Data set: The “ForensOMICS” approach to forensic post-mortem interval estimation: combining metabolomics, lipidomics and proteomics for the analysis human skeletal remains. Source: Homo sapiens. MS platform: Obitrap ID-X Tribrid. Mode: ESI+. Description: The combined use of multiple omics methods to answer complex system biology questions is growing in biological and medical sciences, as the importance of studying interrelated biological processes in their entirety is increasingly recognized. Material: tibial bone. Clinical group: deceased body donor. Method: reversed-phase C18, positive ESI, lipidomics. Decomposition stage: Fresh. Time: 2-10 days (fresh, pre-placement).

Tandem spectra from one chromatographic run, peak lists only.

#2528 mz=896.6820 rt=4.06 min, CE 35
253.999 <999>
378.677 <833>
562.046 <820>
615.317 <811>
510.064 <759>
154.056 <750>
331.384 <715>
337.417 <714>
194.922 <695>
192.823 <662>
198.961 <646>
127.073 <635>
138.941 <635>
147.863 <624>
127.068 <576>
115.048 <444>
98.001 <434>

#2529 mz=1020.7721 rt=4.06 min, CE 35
169.104 <999>
327.054 <942>
540.859 <837>
415.430 <796>
399.203 <767>
243.213 <759>
162.949 <689>
120.932 <668>

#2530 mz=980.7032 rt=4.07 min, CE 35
980.692 <999>
699.621 <764>
836.128 <693>
634.781 <659>
139.013 <492>
124.934 <401>
101.958 <377>
107.857 <370>
98.044 <280>

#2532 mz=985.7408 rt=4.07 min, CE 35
985.728 <999>
958.497 <373>
149.870 <360>
293.838 <316>
654.273 <305>
197.885 <278>
155.182 <269>
179.841 <260>
225.116 <253>
223.257 <250>
185.788 <233>
133.015 <225>
125.149 <220>
172.215 <218>
104.970 <185>

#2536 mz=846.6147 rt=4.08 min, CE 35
846.613 <999>
283.264 <586>
527.665 <490>
555.056 <438>
674.505 <437>
839.268 <433>
234.272 <412>
823.584 <402>
337.301 <371>
226.821 <359>
169.881 <306>
151.183 <301>
159.811 <299>
114.954 <287>
93.052 <192>

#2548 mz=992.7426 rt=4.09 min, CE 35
659.222 <999>
837.979 <995>
934.081 <979>
514.111 <919>
176.870 <868>
297.106 <864>
492.415 <837>
378.250 <792>
279.045 <773>
281.270 <749>
107.881 <537>
103.022 <433>

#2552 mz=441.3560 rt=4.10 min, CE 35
441.356 <999>
89.060 <215>
71.085 <131>
130.086 <126>
133.086 <105>
396.347 <102>
246.800 <94>
378.265 <93>
318.005 <88>
73.028 <77>

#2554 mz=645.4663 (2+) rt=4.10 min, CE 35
184.073 <999>
647.487 <889>
173.463 <662>
133.086 <108>
612.471 <101>
965.238 <62>
932.420 <62>
1052.807 <61>
796.378 <56>
201.474 <55>
180.709 <54>
204.938 <53>
224.156 <51>
158.853 <48>
142.125 <47>

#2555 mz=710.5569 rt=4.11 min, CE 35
89.060 <999>
133.087 <647>
710.564 <603>
328.990 <399>
354.651 <397>
184.981 <382>
292.057 <369>
546.191 <369>
322.789 <360>

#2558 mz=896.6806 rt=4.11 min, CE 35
592.644 <999>
219.777 <962>
441.655 <908>
220.166 <899>
394.316 <897>
197.834 <794>
170.892 <736>
132.161 <645>
119.068 <601>
113.988 <592>
111.049 <544>

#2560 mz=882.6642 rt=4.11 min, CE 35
410.995 <999>
464.338 <980>
316.947 <964>
149.161 <770>
136.944 <748>
91.054 <628>
92.021 <486>
95.085 <425>

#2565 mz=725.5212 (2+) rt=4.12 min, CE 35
173.459 <999>
133.086 <265>
1005.620 <99>
685.468 <82>
174.879 <81>
187.617 <79>
238.741 <71>
188.838 <62>
125.164 <60>
125.848 <56>
136.683 <53>

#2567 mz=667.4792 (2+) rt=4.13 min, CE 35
173.457 <999>
173.467 <437>
669.471 <400>
133.086 <295>
615.498 <256>
1099.278 <107>
479.375 <102>
134.089 <100>
339.289 <96>
340.760 <91>
288.278 <90>
398.294 <89>
634.511 <88>
1174.865 <85>
423.834 <80>
196.871 <76>
177.112 <76>
131.070 <74>
234.000 <74>
129.225 <72>
288.324 <71>
179.503 <69>
156.905 <66>
157.384 <65>
136.671 <63>
128.144 <59>
119.425 <54>
129.031 <52>

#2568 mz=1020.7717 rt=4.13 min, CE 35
1020.778 <999>
406.313 <606>
847.783 <596>
686.674 <584>
472.246 <560>
318.379 <536>
111.875 <482>
175.988 <470>
116.862 <349>
103.854 <332>

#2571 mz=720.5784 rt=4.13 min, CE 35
475.874 <999>
228.850 <880>
475.835 <878>
91.960 <870>
184.074 <857>
219.855 <841>
181.900 <836>
105.053 <820>

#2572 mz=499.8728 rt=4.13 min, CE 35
117.091 <999>
177.112 <894>
133.086 <731>
89.060 <721>
359.753 <523>
83.917 <490>
87.929 <429>
132.162 <427>

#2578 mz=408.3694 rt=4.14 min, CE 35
195.123 <999>
80.948 <982>
89.060 <845>
222.132 <488>

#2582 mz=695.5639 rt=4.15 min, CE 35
89.060 <999>
133.086 <445>
177.112 <426>
87.044 <397>
85.101 <391>
403.889 <319>
273.733 <318>
376.966 <317>
117.153 <316>
373.281 <316>

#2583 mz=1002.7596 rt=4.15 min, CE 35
786.741 <999>
948.205 <993>
432.034 <992>
336.923 <991>
375.445 <952>
340.384 <924>
764.582 <913>
381.119 <908>
272.101 <868>
477.653 <860>
158.156 <803>
163.123 <780>
215.958 <768>
166.979 <762>
139.174 <748>
154.145 <718>
105.036 <616>
102.128 <474>

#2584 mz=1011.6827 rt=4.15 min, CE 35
227.200 <999>
954.232 <485>
474.725 <468>
309.023 <431>
467.065 <430>
187.816 <423>
238.753 <421>
199.163 <389>
125.980 <288>
108.965 <254>

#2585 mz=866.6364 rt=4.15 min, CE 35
455.769 <999>
417.697 <980>
447.715 <882>
133.086 <814>
212.774 <784>
294.913 <780>
180.902 <750>
114.979 <566>
124.150 <535>
119.124 <503>
105.070 <503>

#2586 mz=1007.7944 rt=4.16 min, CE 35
556.755 <999>
710.720 <857>
365.340 <851>
443.045 <846>
566.873 <826>
761.278 <779>
159.874 <636>
158.034 <612>

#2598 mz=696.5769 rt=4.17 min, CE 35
89.060 <999>
339.291 <837>
184.194 <532>
381.715 <516>
291.876 <505>
91.898 <478>
175.227 <458>
158.841 <456>
147.172 <454>

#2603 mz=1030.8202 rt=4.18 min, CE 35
472.419 <999>
1028.810 <766>
436.417 <757>
451.141 <744>
194.901 <712>
250.258 <662>
208.009 <593>
184.937 <569>
158.050 <514>
102.077 <401>
125.098 <388>

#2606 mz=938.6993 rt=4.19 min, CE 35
303.196 <999>
689.682 <930>
886.292 <893>
336.697 <876>
852.917 <847>
295.006 <835>
680.553 <799>
143.852 <678>
126.832 <591>
122.161 <585>
134.969 <582>
136.167 <536>
113.106 <460>
120.164 <433>

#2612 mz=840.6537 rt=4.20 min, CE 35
391.332 <999>
354.313 <917>
718.577 <903>
389.903 <897>
727.155 <829>
136.147 <799>
230.289 <780>
120.125 <582>
136.106 <564>
112.041 <555>
114.094 <511>
89.002 <474>

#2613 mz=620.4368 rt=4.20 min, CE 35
620.443 <999>
603.411 <271>
277.216 <261>
89.060 <222>
133.086 <205>
233.190 <131>
177.112 <96>
165.091 <96>
207.197 <96>
451.301 <96>
491.281 <95>
170.164 <93>
163.867 <87>
87.044 <87>
313.824 <84>
147.080 <83>
180.153 <82>

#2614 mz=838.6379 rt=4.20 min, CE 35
521.347 <999>
785.586 <729>
679.480 <643>
615.495 <617>
356.313 <575>
442.185 <510>
465.239 <498>
227.128 <493>
224.891 <482>
189.111 <421>
122.018 <367>
131.854 <351>
97.101 <277>
91.930 <235>

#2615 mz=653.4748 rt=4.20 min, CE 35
653.476 <999>
89.060 <79>
457.485 <54>
436.088 <51>
585.058 <51>
307.897 <51>
491.543 <50>
246.942 <48>
147.162 <44>

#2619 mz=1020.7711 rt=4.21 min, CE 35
283.918 <999>
734.664 <972>
707.652 <946>
353.744 <895>
588.183 <880>
344.415 <809>
185.169 <778>
149.132 <711>
172.809 <699>
151.882 <661>
150.914 <659>
125.091 <592>
107.086 <562>
103.050 <490>

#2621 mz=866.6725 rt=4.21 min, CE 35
133.086 <999>
623.352 <826>
396.654 <760>
239.280 <755>
432.381 <718>
159.155 <568>
140.106 <547>
143.883 <543>
156.835 <527>

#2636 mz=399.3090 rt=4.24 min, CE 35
399.309 <999>
281.247 <462>
79.016 <169>
211.262 <148>
149.931 <142>
154.963 <141>
81.062 <140>
82.088 <132>

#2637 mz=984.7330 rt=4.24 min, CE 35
984.720 <999>
538.534 <311>
736.098 <303>
393.794 <280>
267.907 <263>
205.764 <252>
175.886 <238>
148.948 <225>
116.850 <204>

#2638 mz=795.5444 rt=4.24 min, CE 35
795.544 <999>
273.909 <109>
357.087 <102>
219.012 <98>
539.114 <93>
305.956 <92>
213.866 <91>
283.108 <84>
225.063 <82>
142.846 <72>
104.926 <72>
100.121 <60>

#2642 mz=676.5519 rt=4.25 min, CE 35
613.484 <999>
291.811 <599>
487.338 <596>
184.074 <531>
140.145 <521>
553.689 <493>
109.847 <477>

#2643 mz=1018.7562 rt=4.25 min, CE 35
268.228 <999>
436.507 <915>
899.293 <885>
628.528 <806>
495.238 <802>
342.104 <792>
334.117 <763>
148.096 <757>
159.802 <598>

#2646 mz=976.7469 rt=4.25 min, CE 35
293.211 <999>
297.020 <935>
414.106 <921>
231.130 <901>
219.965 <896>
184.858 <890>
322.108 <853>
207.028 <845>
157.834 <813>
134.973 <659>
140.172 <659>
140.945 <619>

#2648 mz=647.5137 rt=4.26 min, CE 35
184.073 <999>
86.096 <73>
125.000 <68>
89.060 <57>
188.050 <36>
330.377 <36>
309.841 <35>
293.210 <32>

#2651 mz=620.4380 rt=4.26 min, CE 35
620.444 <999>
532.369 <487>
603.410 <453>
89.060 <442>
133.086 <396>
233.190 <322>
277.216 <273>
531.366 <266>
121.065 <210>
436.808 <186>
112.097 <172>
557.364 <161>

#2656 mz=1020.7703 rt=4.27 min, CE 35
865.388 <999>
600.313 <990>
925.218 <895>
719.529 <831>
168.138 <671>
158.075 <650>
105.098 <478>
100.937 <436>
